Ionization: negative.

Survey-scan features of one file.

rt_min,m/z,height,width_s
0.96,1039.144,1.6e2,3
0.96,194.927,1.5e2,3
0.96,209.064,1.1e2,4
0.96,771.056,8.3e1,3
0.96,885.006,7.2e1,2
0.96,337.079,7.2e1,4
0.96,438.030,7.0e1,2
0.96,134.025,6.2e1,3
0.96,404.106,2.2e2,3
0.96,557.947,1.9e2,6
0.96,1254.025,1.1e2,3
0.97,892.009,1.9e2,4
0.97,926.957,1.3e2,9
0.97,972.954,8.8e1,5
0.97,478.988,7.9e1,4
0.97,535.032,6.7e1,14
0.97,559.940,5.8e1,6
0.98,511.958,5.0e2,9
0.98,937.987,8.6e1,5
0.98,162.938,5.9e1,3
0.99,133.012,1.9e2,8
1.00,513.957,1.3e2,7
1.01,566.046,1.1e2,15
1.01,647.884,1.1e2,6
1.01,115.002,9.3e1,12
1.01,602.997,6.3e1,4
1.02,232.884,6.2e1,8
1.05,512.957,5.9e1,5
1.08,793.034,1.2e2,5
1.09,602.996,6.8e1,7
1.16,503.155,7.1e1,5
1.23,358.993,6.0e1,6
1.30,424.020,1.2e3,3
1.30,423.028,1.2e3,3
1.30,883.008,6.4e2,3
1.30,845.053,1.9e2,2
1.30,520.941,7.2e1,3
1.31,358.023,4.4e2,4
1.31,1152.128,6.1e1,3
1.32,358.027,2.8e2,5
